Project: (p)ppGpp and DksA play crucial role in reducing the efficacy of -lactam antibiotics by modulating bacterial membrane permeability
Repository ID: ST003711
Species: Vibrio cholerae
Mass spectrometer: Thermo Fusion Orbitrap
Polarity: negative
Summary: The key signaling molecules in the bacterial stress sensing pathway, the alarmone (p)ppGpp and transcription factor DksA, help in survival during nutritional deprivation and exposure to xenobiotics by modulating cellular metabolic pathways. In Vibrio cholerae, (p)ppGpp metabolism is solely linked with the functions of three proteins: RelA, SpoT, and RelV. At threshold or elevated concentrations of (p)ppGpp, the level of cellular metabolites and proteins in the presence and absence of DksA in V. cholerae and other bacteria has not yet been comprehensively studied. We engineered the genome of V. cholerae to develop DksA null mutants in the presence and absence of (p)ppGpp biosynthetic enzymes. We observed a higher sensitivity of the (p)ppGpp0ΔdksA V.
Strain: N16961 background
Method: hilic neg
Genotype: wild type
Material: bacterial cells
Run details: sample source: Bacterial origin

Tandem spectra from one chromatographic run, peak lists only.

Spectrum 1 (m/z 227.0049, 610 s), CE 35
{"mz_values": [59.0135, 148.9727, 166.9831, 181.0430], "intensity_values": [1.000, 0.119, 0.175, 0.048]}

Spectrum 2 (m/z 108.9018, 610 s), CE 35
{"mz_values": [55.7974, 55.9243, 56.2540, 59.4673, 65.8449, 67.0297, 71.7996, 72.6727, 74.5856, 78.7504, 86.7794, 94.1484], "intensity_values": [0.519, 0.502, 0.529, 0.550, 0.575, 1.000, 0.531, 0.650, 0.464, 0.486, 0.551, 0.480]}

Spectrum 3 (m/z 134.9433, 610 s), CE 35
{"mz_values": [59.0134, 65.9981, 86.9874, 99.9252, 110.9445], "intensity_values": [1.000, 0.255, 0.270, 0.485, 0.265]}

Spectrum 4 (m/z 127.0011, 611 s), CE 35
{"mz_values": [52.9647, 59.0135, 65.9280, 101.1385], "intensity_values": [0.143, 1.000, 0.155, 0.195]}

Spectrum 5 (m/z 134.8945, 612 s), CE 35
{"mz_values": [59.0133, 99.9254, 107.0355, 134.8940], "intensity_values": [0.494, 0.566, 0.358, 1.000]}

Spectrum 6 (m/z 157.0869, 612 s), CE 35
{"mz_values": [59.0135], "intensity_values": [1.000]}

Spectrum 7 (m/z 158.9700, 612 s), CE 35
{"mz_values": [59.0135, 61.0176], "intensity_values": [1.000, 0.052]}

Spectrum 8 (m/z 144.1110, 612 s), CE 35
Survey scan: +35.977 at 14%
{"mz_values": [53.1109, 56.1475, 58.2666, 61.9879, 83.3731, 86.6799, 91.7448, 127.9267, 144.1107], "intensity_values": [0.442, 0.425, 0.433, 1.000, 0.420, 0.420, 0.479, 0.552, 0.531]}

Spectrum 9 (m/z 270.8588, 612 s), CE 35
{"mz_values": [56.0826, 59.0134, 78.9590, 176.0130], "intensity_values": [0.516, 1.000, 0.468, 0.546]}

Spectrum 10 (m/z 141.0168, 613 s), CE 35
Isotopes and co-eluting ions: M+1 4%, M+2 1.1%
{"mz_values": [59.0135], "intensity_values": [1.000]}

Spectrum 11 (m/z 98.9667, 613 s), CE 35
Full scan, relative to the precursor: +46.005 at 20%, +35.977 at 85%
{"mz_values": [59.0134, 60.9928, 62.0725, 85.0226], "intensity_values": [0.414, 1.000, 0.206, 0.180]}

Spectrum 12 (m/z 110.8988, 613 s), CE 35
{"mz_values": [59.9159, 69.3152, 70.5429, 72.1420, 91.5793, 93.6517], "intensity_values": [0.896, 0.813, 0.806, 0.810, 0.765, 1.000]}

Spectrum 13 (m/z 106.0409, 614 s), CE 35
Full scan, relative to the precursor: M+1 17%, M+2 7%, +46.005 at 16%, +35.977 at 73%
{"mz_values": [53.0320, 56.9113, 57.0148, 59.0135, 60.0168, 65.0140, 106.0404], "intensity_values": [0.108, 0.101, 0.096, 1.000, 0.126, 0.242, 0.257]}

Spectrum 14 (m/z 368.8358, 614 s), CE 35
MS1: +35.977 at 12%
{"mz_values": [74.0109, 96.8847, 116.0482, 132.9459, 265.7584, 289.0432], "intensity_values": [0.438, 0.456, 0.499, 1.000, 0.645, 0.521]}

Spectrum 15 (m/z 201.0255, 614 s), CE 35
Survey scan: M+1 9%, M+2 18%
{"mz_values": [59.0135, 75.9054, 140.1631, 149.0842, 149.9901, 150.0083, 192.1721], "intensity_values": [1.000, 0.236, 0.249, 0.223, 0.277, 0.259, 0.219]}

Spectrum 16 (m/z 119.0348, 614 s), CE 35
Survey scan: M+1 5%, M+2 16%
{"mz_values": [59.0135], "intensity_values": [1.000]}

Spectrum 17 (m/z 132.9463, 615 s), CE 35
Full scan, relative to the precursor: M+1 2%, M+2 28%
{"mz_values": [59.0135, 90.8810, 115.0031, 125.9012], "intensity_values": [1.000, 0.163, 0.409, 0.182]}

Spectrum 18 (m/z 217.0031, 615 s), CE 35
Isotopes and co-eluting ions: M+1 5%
{"mz_values": [59.0135, 94.1236, 162.8465, 174.9921], "intensity_values": [1.000, 0.099, 0.087, 0.278]}

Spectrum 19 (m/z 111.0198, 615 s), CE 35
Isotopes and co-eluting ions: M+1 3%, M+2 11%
{"mz_values": [51.9171, 87.0312, 90.0742, 111.0192], "intensity_values": [0.682, 0.653, 0.768, 1.000]}

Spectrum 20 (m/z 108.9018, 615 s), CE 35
{"mz_values": [55.5978, 55.7589, 68.3032, 83.4573, 85.3517], "intensity_values": [0.701, 0.876, 1.000, 0.888, 0.720]}

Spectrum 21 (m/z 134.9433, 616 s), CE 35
{"mz_values": [59.0134, 65.0140, 67.0101, 99.9251, 111.9900], "intensity_values": [0.773, 0.388, 0.364, 1.000, 0.369]}

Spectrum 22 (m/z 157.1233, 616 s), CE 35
{"mz_values": [59.0135], "intensity_values": [1.000]}

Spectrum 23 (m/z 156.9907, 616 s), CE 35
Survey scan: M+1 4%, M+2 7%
{"mz_values": [59.0135], "intensity_values": [1.000]}

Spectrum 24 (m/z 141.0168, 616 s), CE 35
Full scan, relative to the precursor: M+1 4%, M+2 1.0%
{"mz_values": [59.0135], "intensity_values": [1.000]}

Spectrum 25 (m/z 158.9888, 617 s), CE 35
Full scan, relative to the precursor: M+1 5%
{"mz_values": [59.0135, 61.0176], "intensity_values": [1.000, 0.063]}

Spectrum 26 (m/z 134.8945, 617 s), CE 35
{"mz_values": [59.0134, 73.9584, 85.9139, 99.9252, 124.9447, 134.8941], "intensity_values": [0.734, 0.250, 0.225, 0.552, 0.225, 1.000]}

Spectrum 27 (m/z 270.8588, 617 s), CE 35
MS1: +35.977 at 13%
{"mz_values": [50.6553, 51.3319, 59.0134, 59.3296, 85.3873, 92.3537, 103.1202, 131.2200, 132.5567, 146.4850, 235.9348], "intensity_values": [0.488, 0.490, 1.000, 0.539, 0.469, 0.462, 0.465, 0.525, 0.479, 0.482, 0.532]}

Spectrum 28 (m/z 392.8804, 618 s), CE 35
{"mz_values": [53.0683, 59.0133, 118.1425, 149.9754, 149.9818, 150.0005, 156.9906, 339.8600, 390.9448], "intensity_values": [0.215, 1.000, 0.216, 0.344, 0.321, 0.309, 0.338, 0.229, 0.228]}

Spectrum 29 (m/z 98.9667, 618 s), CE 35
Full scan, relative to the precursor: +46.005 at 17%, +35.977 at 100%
{"mz_values": [51.0666, 55.4585, 57.7527, 58.8376, 59.0135, 60.9926, 65.2849, 74.6711, 74.8123, 75.3563, 80.2995, 82.5306, 87.1621], "intensity_values": [0.258, 0.220, 0.238, 0.227, 0.406, 1.000, 0.217, 0.239, 0.229, 0.220, 0.225, 0.222, 0.234]}

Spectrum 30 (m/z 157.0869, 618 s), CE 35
{"mz_values": [59.0135], "intensity_values": [1.000]}

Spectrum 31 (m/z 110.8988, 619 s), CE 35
{"mz_values": [51.0128, 95.0103, 95.7926], "intensity_values": [1.000, 0.925, 0.908]}

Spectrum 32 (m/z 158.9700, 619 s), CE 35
{"mz_values": [59.0135, 60.0167, 61.0176], "intensity_values": [1.000, 0.042, 0.045]}

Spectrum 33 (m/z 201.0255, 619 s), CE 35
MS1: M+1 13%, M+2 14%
{"mz_values": [51.1571, 55.6483, 59.0135, 67.6460, 90.4975, 98.8596, 104.4480, 109.5741, 114.5135, 137.8134, 153.4147, 184.2532], "intensity_values": [0.167, 0.166, 1.000, 0.166, 0.215, 0.188, 0.168, 0.190, 0.167, 0.182, 0.158, 0.180]}

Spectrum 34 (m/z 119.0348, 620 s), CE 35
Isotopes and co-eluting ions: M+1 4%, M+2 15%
{"mz_values": [59.0135], "intensity_values": [1.000]}

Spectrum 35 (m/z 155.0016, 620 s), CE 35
{"mz_values": [59.0135], "intensity_values": [1.000]}

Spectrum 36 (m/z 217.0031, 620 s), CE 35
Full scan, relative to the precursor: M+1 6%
{"mz_values": [59.0135, 124.8744, 174.9918, 187.9635], "intensity_values": [1.000, 0.067, 0.278, 0.066]}

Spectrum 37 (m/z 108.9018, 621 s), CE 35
{"mz_values": [53.6353, 59.3693, 65.0139, 67.1822, 77.4657, 87.7990], "intensity_values": [0.887, 0.985, 1.000, 0.876, 0.984, 0.973]}

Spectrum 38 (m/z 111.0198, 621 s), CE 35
{"mz_values": [84.3330, 111.0195], "intensity_values": [0.579, 1.000]}

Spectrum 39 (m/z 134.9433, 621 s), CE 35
{"mz_values": [56.0112, 59.0133, 80.0751, 86.9268, 99.9252], "intensity_values": [0.419, 0.961, 0.420, 0.411, 1.000]}

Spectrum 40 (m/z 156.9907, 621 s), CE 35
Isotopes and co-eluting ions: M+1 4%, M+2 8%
{"mz_values": [59.0135], "intensity_values": [1.000]}

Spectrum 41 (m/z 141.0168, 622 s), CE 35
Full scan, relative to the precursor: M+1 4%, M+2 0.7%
{"mz_values": [59.0135], "intensity_values": [1.000]}

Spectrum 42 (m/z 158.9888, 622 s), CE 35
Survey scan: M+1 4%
{"mz_values": [59.0135, 61.0176], "intensity_values": [1.000, 0.055]}

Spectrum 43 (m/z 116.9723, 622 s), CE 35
{"mz_values": [59.0134, 71.0783, 73.0290, 75.1040, 99.9252], "intensity_values": [1.000, 0.354, 0.690, 0.328, 0.793]}

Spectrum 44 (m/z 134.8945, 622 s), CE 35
{"mz_values": [59.0134, 76.0153, 99.9251, 107.0358, 134.8941], "intensity_values": [0.426, 0.157, 0.429, 0.167, 1.000]}

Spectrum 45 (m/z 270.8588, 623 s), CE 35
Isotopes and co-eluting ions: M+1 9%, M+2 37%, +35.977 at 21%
{"mz_values": [59.0135, 66.9763, 116.9722, 243.1973], "intensity_values": [1.000, 0.574, 0.618, 0.689]}

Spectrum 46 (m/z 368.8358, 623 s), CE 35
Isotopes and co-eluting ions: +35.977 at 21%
{"mz_values": [59.0135, 116.9720, 132.9458, 149.9876, 149.9998, 150.0060, 172.9746, 173.0540, 217.8154, 335.2204, 349.8489], "intensity_values": [0.473, 0.607, 1.000, 0.649, 0.666, 0.608, 0.565, 0.509, 0.523, 0.566, 0.530]}

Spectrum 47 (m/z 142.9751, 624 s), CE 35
{"mz_values": [59.0135, 61.0176], "intensity_values": [1.000, 0.032]}

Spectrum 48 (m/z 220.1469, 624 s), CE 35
{"mz_values": [59.0133, 113.8840, 147.1440, 148.0524, 167.9070, 182.9820, 190.0023, 200.9176, 220.1463], "intensity_values": [0.346, 0.254, 0.243, 0.297, 0.280, 0.267, 0.267, 0.275, 1.000]}

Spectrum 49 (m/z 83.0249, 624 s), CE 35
{"mz_values": [51.9507, 59.5061, 61.1976, 64.3434, 83.0245], "intensity_values": [0.445, 0.553, 0.478, 0.477, 1.000]}

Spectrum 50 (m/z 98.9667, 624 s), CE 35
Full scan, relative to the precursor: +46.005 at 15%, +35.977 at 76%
{"mz_values": [53.2105, 59.0134, 60.9926, 75.5014, 76.9291, 79.7279, 79.8088, 80.4495], "intensity_values": [0.289, 0.491, 1.000, 0.263, 0.235, 0.239, 0.228, 0.229]}

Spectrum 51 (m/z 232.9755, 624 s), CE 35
{"mz_values": [59.0134, 65.0396, 154.9469, 161.0601], "intensity_values": [0.468, 0.240, 1.000, 0.234]}

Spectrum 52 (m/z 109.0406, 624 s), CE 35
{"mz_values": [50.2014, 51.3076, 52.1978, 62.1960, 69.3744], "intensity_values": [0.893, 1.000, 0.977, 0.936, 0.839]}

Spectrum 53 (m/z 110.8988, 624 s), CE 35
{"mz_values": [50.0309, 52.3088, 54.5447, 58.2786, 58.9409, 63.6455, 76.1471, 79.4201, 88.3387, 90.4300, 100.1827, 105.2680], "intensity_values": [0.971, 0.942, 0.852, 0.932, 0.948, 0.903, 0.942, 0.869, 1.000, 0.827, 0.954, 0.809]}

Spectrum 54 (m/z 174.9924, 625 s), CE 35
{"mz_values": [59.0133, 63.9952, 67.0611, 94.0142, 134.8217, 140.1787], "intensity_values": [1.000, 0.255, 0.241, 0.270, 0.242, 0.254]}

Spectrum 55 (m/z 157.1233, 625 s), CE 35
{"mz_values": [59.0135], "intensity_values": [1.000]}

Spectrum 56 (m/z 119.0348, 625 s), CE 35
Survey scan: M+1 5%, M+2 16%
{"mz_values": [59.0135], "intensity_values": [1.000]}

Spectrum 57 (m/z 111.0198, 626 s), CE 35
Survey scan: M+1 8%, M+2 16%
{"mz_values": [58.0400, 60.0919, 79.9095, 80.0517, 111.0195], "intensity_values": [0.621, 0.652, 0.686, 0.596, 1.000]}

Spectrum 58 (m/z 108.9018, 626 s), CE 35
{"mz_values": [60.4168, 67.0298, 67.3937, 75.3319, 80.8014, 89.4351, 103.6118], "intensity_values": [0.548, 1.000, 0.587, 0.693, 0.650, 0.608, 0.602]}

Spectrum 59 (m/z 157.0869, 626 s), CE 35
{"mz_values": [59.0135], "intensity_values": [1.000]}

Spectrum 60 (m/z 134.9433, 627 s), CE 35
{"mz_values": [59.0134, 73.0583, 99.0049, 99.9252], "intensity_values": [0.496, 0.329, 0.393, 1.000]}
